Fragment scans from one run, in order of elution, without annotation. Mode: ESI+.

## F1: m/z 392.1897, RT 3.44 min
mz_values = np.array([108.0780, 149.0901, 150.0296, 189.0561, 190.0893, 244.1363, 251.1080, 260.1502, 261.1484, 299.0809, 329.1913, 333.2010, 343.1858, 352.1817, 366.0764, 370.1739, 390.1776, 390.6849])
intensity_values = np.array([246, 225, 251, 251, 267, 261, 230, 999, 591, 272, 261, 340, 272, 230, 230, 309, 235, 272])

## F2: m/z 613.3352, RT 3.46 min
mz_values = np.array([137.0676, 151.0407, 180.0422, 182.9273, 201.1142, 256.0714, 280.1293, 325.1054, 337.1035, 342.1028, 359.1672, 369.1906, 382.2220, 494.1546, 610.9452, 611.3314, 611.8325, 613.3411])
intensity_values = np.array([144, 111, 122, 111, 103, 108, 161, 108, 108, 150, 147, 105, 155, 166, 139, 336, 230, 999])

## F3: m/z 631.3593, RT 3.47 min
mz_values = np.array([215.1360, 287.1719, 294.1279, 305.1558, 315.1793, 340.1141, 379.1696, 401.1399, 402.1012, 466.2310, 520.4763, 523.1087, 537.0850, 537.2901, 538.7053, 613.8807, 629.3680, 629.8025])
intensity_values = np.array([637, 565, 622, 709, 738, 593, 622, 579, 767, 565, 999, 753, 652, 637, 868, 622, 608, 579])

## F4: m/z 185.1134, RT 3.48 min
mz_values = np.array([126.9458, 143.0906, 143.9514, 156.1365, 157.1403, 159.9723, 167.0780, 167.1038, 183.1049, 183.1480, 185.1153])
intensity_values = np.array([248, 297, 73, 272, 97, 230, 266, 194, 254, 212, 999])

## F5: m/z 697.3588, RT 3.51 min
mz_values = np.array([107.0498, 176.8779, 221.9558, 281.0222, 319.0967, 324.1581, 331.1510, 351.1393, 393.1943, 409.2199, 415.1519, 453.2527, 508.1485, 540.0495, 592.3152, 663.8708, 675.9147, 697.3553])
intensity_values = np.array([129, 90, 95, 92, 106, 90, 112, 109, 95, 109, 106, 95, 98, 137, 104, 131, 126, 999])

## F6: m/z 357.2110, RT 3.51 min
mz_values = np.array([130.1182, 137.0581, 153.0849, 185.1112, 191.0974, 207.1107, 215.1181, 219.1271, 230.1156, 250.1632, 303.2044, 318.0807, 336.0914, 338.6944, 342.1670, 349.1796, 349.6830, 355.1944])
intensity_values = np.array([547, 583, 595, 535, 583, 607, 631, 500, 523, 999, 559, 666, 571, 702, 559, 583, 714, 535])

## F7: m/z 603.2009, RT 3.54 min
mz_values = np.array([190.0836, 217.0843, 241.0701, 303.1422, 311.0982, 313.0848, 329.1295, 363.1079, 373.1204, 376.1715, 412.9165, 421.2819, 459.1194, 471.2159, 542.5641, 600.3253, 601.3400, 603.2033])
intensity_values = np.array([376, 270, 330, 293, 263, 308, 308, 436, 263, 270, 330, 248, 255, 308, 376, 308, 330, 999])

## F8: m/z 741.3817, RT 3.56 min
mz_values = np.array([105.0699, 131.0828, 181.0476, 225.0445, 236.0532, 305.1555, 391.0545, 396.1999, 423.2043, 433.0964, 437.8979, 500.1407, 505.5097, 605.2120, 622.6993, 692.2872, 721.4053, 741.3803])
intensity_values = np.array([139, 136, 136, 149, 149, 165, 158, 129, 149, 162, 158, 145, 165, 149, 168, 142, 149, 999])

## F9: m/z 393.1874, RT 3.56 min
mz_values = np.array([110.9732, 116.1245, 122.0932, 173.0711, 199.1009, 201.0858, 224.1020, 292.1682, 310.0811, 311.0773, 312.1875, 343.1893, 347.1496, 349.1773, 364.0948, 390.6847, 391.1608, 393.1878])
intensity_values = np.array([335, 263, 296, 348, 283, 309, 348, 289, 302, 329, 309, 335, 289, 329, 329, 329, 506, 999])

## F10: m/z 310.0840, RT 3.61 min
mz_values = np.array([105.0720, 133.1027, 135.1149, 145.0999, 173.1314, 191.1059, 203.1430, 205.0681, 211.0943, 227.0736, 235.9953, 236.0809, 237.1249, 291.1063, 291.1927, 293.2068, 308.1585, 308.2020])
intensity_values = np.array([360, 505, 340, 371, 391, 536, 391, 381, 464, 381, 505, 402, 360, 762, 525, 381, 999, 875])

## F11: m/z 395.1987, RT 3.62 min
mz_values = np.array([103.0538, 136.0535, 161.1199, 165.0928, 230.1100, 235.0911, 252.1246, 271.1711, 290.1646, 337.1510, 339.0614, 347.1499, 356.0883, 376.2028, 393.1508, 393.1784, 393.2238, 395.2011])
intensity_values = np.array([212, 226, 276, 217, 240, 185, 226, 185, 181, 190, 176, 163, 185, 217, 176, 230, 330, 999])

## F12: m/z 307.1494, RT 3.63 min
mz_values = np.array([110.0318, 133.0981, 135.0455, 142.1186, 167.9566, 181.0237, 185.1657, 210.1065, 227.0553, 233.9877, 245.1076, 247.0997, 253.0388, 263.1133, 281.0361, 291.2064, 305.1396])
intensity_values = np.array([580, 500, 629, 999, 258, 371, 500, 870, 629, 339, 822, 629, 596, 210, 580, 693, 645])

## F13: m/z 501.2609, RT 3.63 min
mz_values = np.array([114.1044, 147.0798, 153.0925, 201.1114, 205.0368, 217.1080, 229.1328, 287.1584, 340.1324, 345.1392, 349.1776, 403.2354, 449.3171, 490.7679, 498.2635, 498.5888, 499.1948, 501.2580])
intensity_values = np.array([207, 187, 192, 247, 333, 237, 202, 247, 192, 207, 187, 298, 272, 237, 202, 282, 192, 999])

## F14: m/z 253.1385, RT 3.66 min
mz_values = np.array([119.0858, 132.0896, 134.9737, 151.1051, 153.0850, 155.1481, 183.9164, 195.0968, 201.9249, 207.1023, 211.0739, 218.1590, 233.0690, 233.1844, 237.2258, 244.2108, 251.0321, 251.1204])
intensity_values = np.array([437, 425, 587, 612, 375, 425, 462, 462, 412, 562, 462, 425, 687, 400, 375, 625, 387, 999])

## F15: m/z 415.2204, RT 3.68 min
mz_values = np.array([105.0698, 189.0612, 230.1157, 233.0749, 239.0717, 263.0904, 274.1450, 303.1317, 309.2788, 317.0415, 318.1585, 319.2283, 323.2021, 327.1321, 367.1125, 412.7223, 413.2845, 415.2142])
intensity_values = np.array([481, 361, 527, 361, 453, 416, 527, 574, 453, 389, 472, 361, 527, 361, 435, 416, 509, 999])

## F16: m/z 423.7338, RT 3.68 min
mz_values = np.array([129.0466, 136.0696, 183.0724, 195.1356, 209.1581, 213.1551, 249.1479, 293.1316, 305.1276, 307.1830, 313.2080, 357.1231, 370.0433, 371.2120, 387.1949, 415.2190, 415.7199, 422.1851])
intensity_values = np.array([469, 489, 459, 448, 500, 713, 500, 418, 560, 438, 448, 611, 469, 540, 469, 999, 438, 550])

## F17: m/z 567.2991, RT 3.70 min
mz_values = np.array([181.0496, 309.1947, 311.1873, 337.0992, 345.1866, 350.2191, 373.1317, 400.2427, 444.6664, 453.2696, 476.0605, 554.5439, 556.3089, 557.3101, 562.8757, 564.8026, 565.3190, 567.2982])
intensity_values = np.array([131, 101, 144, 149, 110, 115, 108, 108, 108, 106, 131, 106, 126, 187, 106, 106, 178, 999])

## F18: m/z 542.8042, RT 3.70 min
mz_values = np.array([112.0639, 141.1022, 243.1293, 306.1748, 309.1367, 357.1400, 387.1203, 400.1989, 423.1956, 464.1309, 480.2800, 489.4836, 501.0011, 507.9914, 524.2509, 526.5000, 534.3058, 534.7891])
intensity_values = np.array([624, 590, 556, 568, 545, 590, 647, 726, 500, 545, 624, 545, 601, 511, 545, 500, 568, 999])

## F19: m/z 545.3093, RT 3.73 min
mz_values = np.array([155.0698, 165.0899, 181.0367, 253.1490, 279.1667, 365.1336, 446.9818, 470.2611, 489.6992, 496.1642, 497.5883, 500.4605, 501.7838, 534.2835, 543.1860, 543.2732, 543.5330, 545.3130])
intensity_values = np.array([274, 299, 293, 255, 286, 267, 293, 299, 312, 350, 312, 261, 280, 395, 337, 407, 280, 999])

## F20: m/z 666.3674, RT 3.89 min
mz_values = np.array([114.0767, 147.0773, 306.1715, 309.1809, 324.1906, 351.2234, 495.2474, 507.2967, 528.1960, 537.6565, 573.2411, 622.7239, 644.8604, 655.3856, 662.8818, 663.8718, 664.3856, 666.3663])
intensity_values = np.array([509, 444, 546, 426, 416, 444, 472, 435, 453, 416, 416, 564, 462, 574, 842, 518, 897, 999])

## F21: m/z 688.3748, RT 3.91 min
mz_values = np.array([408.0856, 412.6982, 435.3816, 454.2918, 481.2842, 579.2085, 590.7424, 615.3604, 635.8602, 677.8829, 681.2035, 684.2406, 685.0165, 685.9055, 686.4401, 686.7158, 686.8566, 688.3807])
intensity_values = np.array([271, 271, 277, 277, 265, 282, 277, 310, 265, 638, 282, 282, 339, 299, 344, 299, 277, 999])

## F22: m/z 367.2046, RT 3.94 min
mz_values = np.array([96.0098, 111.8515, 139.0743, 169.0340, 175.0460, 185.1089, 195.1888, 218.8919, 219.0686, 229.1389, 251.1207, 285.0309, 291.1624, 313.0466, 349.2038, 365.1346, 365.2061, 367.2099])
intensity_values = np.array([316, 280, 295, 338, 302, 309, 323, 280, 388, 288, 330, 352, 323, 309, 482, 977, 510, 999])

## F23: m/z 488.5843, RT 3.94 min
mz_values = np.array([123.0784, 175.2093, 176.0903, 192.0786, 259.0517, 265.8259, 305.1594, 343.1123, 356.0659, 394.2219, 401.8499, 423.1638, 447.1093, 474.5797, 481.2776, 486.5847, 486.9134, 488.5849])
intensity_values = np.array([370, 363, 483, 395, 451, 363, 403, 379, 363, 411, 379, 419, 379, 427, 596, 999, 475, 765])

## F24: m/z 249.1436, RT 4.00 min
mz_values = np.array([106.0740, 121.1012, 135.0500, 136.0534, 161.0995, 179.0500, 189.1573, 199.0588, 205.1221, 206.1439, 210.0371, 230.0494, 233.0082, 234.1489, 247.0932, 249.1438])
intensity_values = np.array([200, 137, 392, 133, 176, 204, 184, 133, 145, 219, 98, 137, 165, 110, 129, 999])

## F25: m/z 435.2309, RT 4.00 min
mz_values = np.array([174.9010, 203.0465, 203.0947, 217.1401, 258.1040, 263.0615, 295.1594, 298.0833, 309.1845, 317.0240, 335.1328, 387.1716, 397.1650, 400.1993, 405.0997, 417.1945, 417.2271, 433.1977])
intensity_values = np.array([897, 714, 856, 856, 876, 734, 836, 836, 754, 938, 876, 876, 917, 714, 999, 938, 775, 856])

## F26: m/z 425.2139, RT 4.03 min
mz_values = np.array([131.0804, 133.1025, 141.1188, 153.0775, 197.1230, 209.1264, 230.0824, 277.1487, 286.0763, 288.1639, 309.1897, 313.1904, 320.1144, 354.2235, 410.6869, 422.6555, 423.2216, 425.2177])
intensity_values = np.array([229, 259, 239, 259, 283, 239, 249, 259, 214, 234, 239, 219, 253, 249, 263, 224, 447, 999])

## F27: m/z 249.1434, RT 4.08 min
mz_values = np.array([125.9233, 135.0599, 135.0804, 154.1016, 187.9824, 194.9499, 201.0834, 206.1272, 209.0522, 219.1012, 228.2271, 235.0029, 238.8354, 247.1444, 247.1751, 249.1464])
intensity_values = np.array([281, 157, 174, 219, 225, 253, 174, 219, 112, 196, 219, 202, 180, 264, 123, 999])

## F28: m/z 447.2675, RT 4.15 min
mz_values = np.array([98.0625, 123.0539, 130.0389, 134.1287, 144.0660, 147.0749, 165.0543, 197.0840, 199.1318, 223.1258, 265.1672, 308.1390, 334.6811, 341.0541, 344.1856, 411.2076, 431.1849, 445.3199])
intensity_values = np.array([781, 745, 836, 854, 708, 781, 836, 854, 890, 872, 999, 999, 963, 726, 726, 799, 726, 763])

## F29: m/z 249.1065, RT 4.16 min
mz_values = np.array([108.9922, 115.9549, 135.0499, 138.1600, 178.0737, 178.9965, 189.0859, 190.0038, 193.0752, 196.0847, 206.1350, 213.0184, 223.2117, 232.0792, 232.9654, 233.1386, 247.1167, 247.2713])
intensity_values = np.array([465, 356, 999, 452, 547, 452, 493, 438, 493, 616, 383, 561, 342, 506, 383, 616, 534, 520])

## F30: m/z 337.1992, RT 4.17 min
mz_values = np.array([120.0694, 123.0494, 169.0957, 175.1377, 194.1192, 195.1410, 223.1374, 226.1354, 246.0959, 258.1229, 292.8962, 322.1758, 332.3471, 334.2730, 335.1815, 335.2259, 335.6682, 337.1979])
intensity_values = np.array([486, 243, 270, 288, 486, 333, 225, 531, 342, 351, 378, 288, 270, 180, 711, 351, 423, 999])

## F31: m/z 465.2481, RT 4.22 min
mz_values = np.array([106.9903, 129.0604, 149.0586, 167.1091, 223.0963, 226.7409, 251.0292, 253.1180, 257.1810, 267.1222, 287.1281, 298.1112, 310.1726, 379.2201, 409.0919, 449.3299, 463.2556, 465.2505])
intensity_values = np.array([572, 445, 536, 427, 418, 400, 427, 481, 427, 390, 390, 445, 390, 390, 400, 409, 645, 999])

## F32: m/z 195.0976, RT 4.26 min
mz_values = np.array([135.0479, 146.1112, 149.9615, 176.0111, 193.1116, 193.1587, 195.1000])
intensity_values = np.array([96, 196, 137, 132, 155, 132, 999])

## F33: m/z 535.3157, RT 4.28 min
mz_values = np.array([143.0931, 199.1152, 221.1356, 235.0974, 266.0596, 298.0700, 324.1982, 331.1843, 343.1418, 375.2115, 437.2198, 447.1388, 452.2542, 486.5916, 521.5123, 523.6963, 533.2792, 535.3221])
intensity_values = np.array([430, 539, 539, 519, 480, 439, 619, 519, 439, 509, 469, 579, 569, 450, 480, 549, 579, 999])

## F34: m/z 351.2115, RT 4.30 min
mz_values = np.array([123.0431, 161.0922, 173.1002, 201.1483, 202.1573, 222.1195, 253.1055, 262.9942, 291.2542, 293.1561, 309.0871, 313.6633, 331.1265, 331.1518, 332.1196, 333.2014, 349.1997, 351.2150])
intensity_values = np.array([53, 50, 45, 57, 50, 49, 49, 52, 48, 60, 46, 67, 55, 56, 53, 48, 121, 999])

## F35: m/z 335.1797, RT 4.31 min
mz_values = np.array([118.0738, 130.9987, 189.0399, 209.1528, 220.9404, 222.2381, 223.1292, 230.1162, 271.0861, 274.1159, 277.1494, 293.0505, 301.8862, 317.2443, 333.1251, 333.1921, 333.2250, 335.1783])
intensity_values = np.array([228, 193, 205, 356, 251, 199, 199, 76, 310, 88, 210, 275, 199, 187, 199, 245, 327, 999])

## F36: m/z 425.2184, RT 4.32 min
mz_values = np.array([122.0406, 128.9678, 151.0359, 181.0935, 222.0602, 236.1607, 265.1774, 282.0549, 284.1480, 313.2052, 319.1900, 349.1482, 359.2209, 391.1812, 399.1893, 407.2344, 423.1936, 423.2372])
intensity_values = np.array([999, 686, 701, 761, 731, 701, 671, 656, 567, 552, 567, 790, 656, 597, 984, 552, 597, 671])

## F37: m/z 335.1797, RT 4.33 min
mz_values = np.array([114.8711, 140.9701, 183.1184, 215.0687, 218.1180, 219.0744, 234.9202, 256.0299, 260.9225, 283.2592, 287.0739, 295.2074, 303.1043, 317.2261, 319.2998, 333.1721, 333.2094, 335.1791])
intensity_values = np.array([156, 203, 210, 213, 139, 160, 146, 192, 174, 188, 171, 164, 146, 181, 160, 188, 288, 999])

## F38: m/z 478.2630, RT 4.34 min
mz_values = np.array([159.1226, 163.0761, 206.1325, 233.0691, 265.1576, 269.0219, 314.1495, 317.1730, 319.0971, 331.1876, 335.1629, 439.2402, 469.1534, 470.2404, 475.2039, 475.2766, 475.3818, 476.1372])
intensity_values = np.array([745, 835, 708, 708, 908, 800, 800, 835, 727, 727, 745, 781, 999, 745, 854, 963, 745, 745])

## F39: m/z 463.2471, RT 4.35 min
mz_values = np.array([102.0623, 124.0805, 133.0912, 144.1305, 146.9084, 195.7674, 226.0878, 235.1307, 236.0808, 314.1459, 334.9251, 347.1163, 375.2227, 405.2520, 417.1377, 422.3204, 461.2588, 463.2537])
intensity_values = np.array([146, 138, 130, 112, 136, 125, 136, 125, 110, 120, 117, 115, 130, 130, 138, 130, 110, 999])

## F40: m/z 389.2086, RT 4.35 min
mz_values = np.array([108.0717, 146.9639, 149.0254, 183.0995, 222.1458, 227.1185, 231.1222, 245.1349, 263.1326, 298.1040, 305.3260, 343.0456, 351.0134, 355.1047, 373.2221, 374.2171, 387.1809, 387.2187])
intensity_values = np.array([280, 438, 534, 308, 315, 267, 260, 308, 267, 417, 308, 267, 404, 274, 999, 294, 267, 274])

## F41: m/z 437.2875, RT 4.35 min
mz_values = np.array([107.0870, 123.0407, 123.0804, 249.1468, 303.2151, 321.1125, 323.2739, 351.2073, 378.0695, 395.3407, 399.2324, 417.2515, 419.2460, 420.2818, 435.1492, 435.2234, 435.2677, 437.2892])
intensity_values = np.array([481, 518, 418, 436, 500, 345, 390, 336, 354, 354, 345, 372, 409, 436, 336, 654, 999, 672])

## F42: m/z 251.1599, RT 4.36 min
mz_values = np.array([93.9845, 114.9521, 135.1194, 154.9772, 165.0927, 166.1660, 169.1270, 181.9566, 182.9891, 193.1252, 205.1592, 207.1396, 211.0653, 218.1620, 233.1511, 235.1673, 249.1059, 249.1437])
intensity_values = np.array([530, 530, 958, 754, 877, 938, 714, 571, 999, 734, 958, 673, 938, 978, 775, 591, 836, 897])

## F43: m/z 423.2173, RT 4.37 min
mz_values = np.array([107.0129, 139.0037, 161.1248, 171.0634, 209.0374, 223.1348, 235.0757, 276.2980, 284.0435, 308.8557, 313.2083, 339.1931, 363.9544, 364.7104, 371.1125, 405.2480, 421.2231, 423.2217])
intensity_values = np.array([585, 614, 571, 585, 757, 542, 728, 585, 671, 614, 628, 557, 571, 557, 699, 585, 657, 999])

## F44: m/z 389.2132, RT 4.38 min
mz_values = np.array([97.1011, 149.0221, 149.0537, 164.8500, 178.0767, 183.9382, 187.0120, 231.0681, 248.3057, 294.0357, 307.1583, 309.1813, 317.1625, 337.1803, 352.2042, 373.2249, 374.2248, 389.2156])
intensity_values = np.array([247, 242, 215, 247, 311, 263, 231, 242, 220, 236, 328, 220, 220, 215, 220, 999, 220, 435])

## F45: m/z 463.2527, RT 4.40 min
mz_values = np.array([87.9936, 173.1368, 223.1469, 231.0258, 232.1283, 275.1515, 333.1685, 355.1913, 363.2185, 369.0912, 375.1806, 379.2783, 403.1716, 416.1469, 425.2176, 440.6725, 460.2339, 463.2539])
intensity_values = np.array([130, 139, 142, 151, 179, 157, 148, 154, 179, 133, 142, 154, 130, 170, 151, 213, 139, 999])

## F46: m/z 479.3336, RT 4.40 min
mz_values = np.array([221.1327, 251.1285, 251.1612, 252.1629, 259.1734, 300.8667, 311.0425, 341.2236, 358.0592, 415.0108, 424.2290, 435.6771, 436.3005, 441.2660, 443.1536, 457.1476, 477.2951, 477.7241])
intensity_values = np.array([241, 314, 999, 415, 183, 183, 188, 256, 290, 208, 236, 246, 183, 198, 188, 198, 193, 227])

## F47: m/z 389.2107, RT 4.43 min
mz_values = np.array([149.0235, 177.0961, 179.0662, 191.0676, 192.0786, 193.1172, 194.0782, 213.1150, 223.1024, 236.1025, 238.1161, 253.0421, 253.1276, 261.0964, 283.1505, 295.2350, 359.2012, 387.1292])
intensity_values = np.array([714, 650, 666, 840, 999, 840, 618, 650, 793, 618, 824, 602, 618, 634, 618, 777, 824, 650])

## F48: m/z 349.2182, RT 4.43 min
mz_values = np.array([133.0730, 153.1271, 171.0871, 177.1325, 229.1510, 233.1058, 253.0896, 258.0341, 277.2288, 289.1046, 289.1824, 297.1807, 307.2527, 316.1745, 331.2186, 333.2013, 347.1615, 347.2243])
intensity_values = np.array([500, 571, 785, 557, 585, 999, 657, 685, 771, 714, 843, 657, 471, 528, 671, 485, 557, 528])

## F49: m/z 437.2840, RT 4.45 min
mz_values = np.array([154.0915, 207.1053, 213.0043, 238.1374, 249.1344, 253.0736, 257.1075, 263.3136, 308.1357, 327.0498, 351.8456, 377.1862, 385.2577, 421.2603, 435.0789, 435.2356, 435.2706, 437.2892])
intensity_values = np.array([540, 459, 418, 571, 448, 438, 357, 520, 581, 377, 479, 387, 561, 398, 489, 846, 999, 591])

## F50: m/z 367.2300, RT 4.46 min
mz_values = np.array([110.0568, 247.1654, 253.0704, 253.7485, 263.1037, 282.1516, 294.0871, 307.0745, 323.2205, 325.0803, 325.1341, 327.1074, 331.2094, 346.2382, 358.0591, 365.0794, 365.1325, 365.2188])
intensity_values = np.array([259, 325, 277, 259, 289, 325, 265, 319, 295, 313, 247, 247, 253, 247, 331, 271, 999, 277])

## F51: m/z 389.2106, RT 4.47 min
mz_values = np.array([92.9417, 149.0245, 167.1039, 188.0122, 218.0975, 244.9986, 296.1076, 307.1583, 317.1341, 349.3078, 351.2672, 363.8483, 369.2211, 371.2240, 371.4465, 373.1670, 387.2307, 389.2150])
intensity_values = np.array([195, 162, 129, 48, 170, 125, 88, 151, 181, 151, 118, 136, 92, 74, 66, 107, 140, 999])

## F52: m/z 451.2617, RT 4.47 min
mz_values = np.array([97.9069, 122.9856, 141.0860, 211.1001, 249.0967, 279.0776, 283.1789, 286.6898, 317.1731, 335.1795, 373.1362, 375.2114, 405.1922, 429.1419, 448.4779, 449.2474, 449.3171, 449.4352])
intensity_values = np.array([656, 583, 593, 541, 489, 510, 552, 583, 500, 999, 583, 469, 708, 520, 531, 958, 552, 646])

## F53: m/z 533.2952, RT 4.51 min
mz_values = np.array([127.0783, 135.1103, 167.0679, 183.0566, 204.1514, 266.1440, 293.1797, 303.2535, 307.1025, 322.1730, 325.0947, 333.2084, 419.2546, 438.1316, 441.2659, 531.2696, 531.3011, 533.2956])
intensity_values = np.array([308, 349, 308, 280, 370, 349, 301, 287, 294, 294, 301, 274, 322, 376, 308, 417, 561, 999])

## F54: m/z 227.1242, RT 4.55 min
mz_values = np.array([109.0984, 111.0446, 149.0950, 163.1473, 169.0753, 170.9724, 181.0451, 181.1683, 184.8868, 197.0367, 199.0646, 227.1238])
intensity_values = np.array([110, 147, 110, 197, 183, 124, 220, 252, 179, 192, 183, 999])

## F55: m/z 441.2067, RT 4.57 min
mz_values = np.array([144.8698, 193.7785, 211.0595, 221.1147, 227.0945, 236.0777, 261.1139, 262.1165, 272.1189, 287.2729, 298.9190, 398.1753, 410.1469, 423.2330, 429.9005, 439.2693, 439.3026, 441.2037])
intensity_values = np.array([268, 219, 143, 164, 171, 143, 240, 146, 178, 171, 153, 174, 167, 171, 216, 157, 191, 999])

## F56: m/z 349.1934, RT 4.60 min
mz_values = np.array([105.0698, 156.1065, 173.1234, 176.0927, 197.1147, 222.0952, 223.1287, 254.0082, 259.0769, 259.2083, 263.0549, 292.1646, 295.1592, 309.6955, 347.1198, 347.1812, 347.2236, 349.1976])
intensity_values = np.array([265, 238, 286, 251, 356, 335, 356, 293, 140, 321, 230, 259, 210, 217, 210, 265, 238, 999])

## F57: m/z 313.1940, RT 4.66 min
mz_values = np.array([96.0800, 118.0067, 125.1003, 160.9911, 165.0928, 184.0111, 187.0828, 189.1124, 191.1280, 217.0788, 250.1785, 289.0943, 294.1620, 295.1402, 295.2314, 297.1771, 303.1807, 311.2601])
intensity_values = np.array([745, 963, 890, 800, 872, 890, 890, 999, 727, 745, 945, 908, 763, 872, 763, 800, 745, 926])

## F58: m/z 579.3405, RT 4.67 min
mz_values = np.array([196.9417, 235.9770, 238.9736, 251.1648, 261.1606, 267.1515, 311.2039, 327.1974, 358.1269, 361.1994, 365.1365, 366.1908, 383.1993, 475.2042, 476.1635, 535.2877, 536.3473, 577.3207])
intensity_values = np.array([707, 597, 541, 597, 597, 583, 583, 583, 569, 666, 527, 569, 749, 666, 999, 597, 583, 707])

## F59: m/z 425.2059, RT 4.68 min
mz_values = np.array([163.1168, 209.1180, 218.9683, 252.1308, 253.0798, 281.1361, 297.0638, 313.2013, 333.2010, 349.1217, 389.1953, 391.2319, 405.2555, 407.1857, 409.3050, 423.2110, 423.2782, 423.3764])
intensity_values = np.array([876, 666, 719, 859, 841, 648, 999, 736, 666, 824, 824, 701, 631, 666, 701, 876, 806, 754])

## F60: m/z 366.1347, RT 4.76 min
mz_values = np.array([117.0916, 138.0315, 141.9049, 167.1499, 168.0673, 184.9434, 190.1329, 210.0802, 216.0708, 260.1479, 308.1388, 313.2503, 339.2185, 345.0499, 345.2015, 346.2488, 364.1857, 366.1389])
intensity_values = np.array([290, 258, 251, 400, 303, 251, 264, 303, 335, 264, 354, 264, 277, 258, 367, 406, 284, 999])

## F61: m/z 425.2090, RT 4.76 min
mz_values = np.array([109.0588, 184.0702, 253.1619, 296.1482, 315.1942, 319.0505, 320.0254, 324.1833, 326.1644, 342.6694, 366.2206, 373.2241, 374.8716, 386.1968, 404.2586, 423.1897, 423.2330, 423.3186])
intensity_values = np.array([802, 749, 945, 535, 624, 571, 713, 606, 713, 999, 588, 606, 428, 624, 606, 517, 428, 571])

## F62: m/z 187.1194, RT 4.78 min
mz_values = np.array([150.1002, 163.0073, 163.1115, 170.0522, 171.1102, 187.1175])
intensity_values = np.array([187, 237, 119, 231, 200, 999])

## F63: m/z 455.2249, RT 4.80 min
mz_values = np.array([102.0701, 119.0836, 157.1029, 177.0078, 237.0512, 284.1676, 361.2596, 371.1202, 372.9283, 374.2094, 381.1968, 385.2980, 414.2727, 416.0652, 450.1609, 453.2023, 453.3633, 455.2234])
intensity_values = np.array([98, 84, 86, 79, 98, 80, 80, 75, 80, 89, 91, 79, 101, 98, 77, 148, 77, 999])

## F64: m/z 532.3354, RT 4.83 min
mz_values = np.array([147.1064, 189.0452, 193.1226, 197.0506, 218.0298, 265.0993, 281.0660, 293.0910, 309.1777, 322.0871, 361.1917, 393.2383, 421.0862, 515.2885, 517.2708, 517.3024, 529.7712, 530.2996])
intensity_values = np.array([845, 845, 845, 826, 826, 941, 922, 864, 941, 903, 903, 864, 826, 864, 999, 826, 883, 864])

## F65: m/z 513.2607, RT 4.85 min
mz_values = np.array([130.0503, 135.0478, 165.0902, 171.1026, 199.1123, 230.0918, 250.1910, 261.1090, 295.2040, 355.1161, 449.1566, 457.2835, 466.1448, 471.2121, 475.1953, 511.1822, 511.2692, 513.2648])
intensity_values = np.array([223, 235, 382, 329, 253, 253, 241, 229, 235, 270, 241, 223, 259, 235, 282, 229, 317, 999])

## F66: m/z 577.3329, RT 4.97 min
mz_values = np.array([109.0610, 111.0802, 146.8675, 195.0691, 219.0980, 307.1966, 309.1742, 337.2094, 440.1501, 504.2802, 519.3506, 556.3884, 574.1903, 574.9918, 575.2305, 575.2971, 575.3079, 575.3250])
intensity_values = np.array([779, 779, 999, 694, 796, 694, 847, 660, 965, 812, 660, 643, 745, 897, 626, 694, 660, 830])

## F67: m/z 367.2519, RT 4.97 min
mz_values = np.array([110.0631, 197.0003, 233.0722, 246.0027, 248.1708, 255.1485, 257.1586, 270.8892, 287.2292, 312.1315, 327.6547, 342.6883, 363.1386, 364.9919, 365.0950, 365.1371, 365.1866, 365.2201])
intensity_values = np.array([131, 105, 136, 100, 92, 116, 110, 141, 103, 105, 85, 98, 90, 95, 110, 999, 77, 92])

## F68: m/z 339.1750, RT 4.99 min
mz_values = np.array([95.0508, 125.0982, 221.1623, 259.1222, 266.9174, 277.1360, 289.1587, 306.1825, 336.6872, 337.1033, 337.2025])
intensity_values = np.array([313, 415, 279, 212, 186, 432, 372, 356, 203, 999, 220])

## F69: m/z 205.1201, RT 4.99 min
mz_values = np.array([123.1159, 157.1081, 178.1161, 189.0399])
intensity_values = np.array([599, 714, 999, 756])

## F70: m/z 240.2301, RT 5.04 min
mz_values = np.array([90.1255, 101.9437, 105.0374, 118.0955, 132.0784, 134.9393, 135.1174, 162.1474, 163.0761, 170.0111, 189.0974, 194.9721, 208.0232, 214.9552, 224.1740, 226.8850, 237.1037, 240.2328])
intensity_values = np.array([62, 70, 68, 50, 58, 78, 62, 76, 78, 79, 66, 52, 78, 70, 55, 53, 71, 999])

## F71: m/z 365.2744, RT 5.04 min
mz_values = np.array([89.9650, 126.0558, 149.0125, 162.0156, 172.8176, 205.9272, 217.1640, 222.1640, 227.0889, 238.3005, 239.1185, 240.2314, 262.2109, 286.2724, 362.1915, 362.6841, 363.1836, 365.2748])
intensity_values = np.array([92, 171, 88, 92, 98, 92, 109, 101, 118, 98, 120, 96, 105, 105, 90, 101, 225, 999])

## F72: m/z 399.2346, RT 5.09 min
mz_values = np.array([107.0088, 129.0241, 155.1061, 184.9923, 197.0477, 215.0161, 267.1090, 267.1415, 289.0941, 295.1389, 299.1600, 317.2225, 319.2499, 335.1292, 337.1069, 364.2582, 397.2665, 397.3497])
intensity_values = np.array([749, 769, 749, 769, 865, 769, 884, 769, 999, 769, 769, 749, 769, 769, 672, 846, 769, 691])

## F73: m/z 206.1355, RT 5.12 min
mz_values = np.array([88.9539, 125.9857, 128.1732, 140.8708, 189.0397, 198.0913, 206.1321])
intensity_values = np.array([537, 516, 279, 64, 580, 494, 999])

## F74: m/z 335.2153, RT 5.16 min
mz_values = np.array([131.0010, 184.0949, 216.1913, 216.2177, 217.0702, 223.1559, 237.1190, 258.8565, 286.1175, 299.2569, 319.1473, 319.1793, 321.3057, 322.1518, 322.8631, 333.1760, 333.2123, 335.2170])
intensity_values = np.array([138, 138, 94, 54, 134, 156, 164, 171, 124, 134, 153, 116, 127, 200, 142, 51, 116, 999])

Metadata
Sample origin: Homo sapiens
MS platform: maXis
Sample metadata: clinical group: healthy; method: electrospray ionization (positive), C18 reverse phase, maXis Impact; material: skin swab; extract: ethanol-water (1:1)
Data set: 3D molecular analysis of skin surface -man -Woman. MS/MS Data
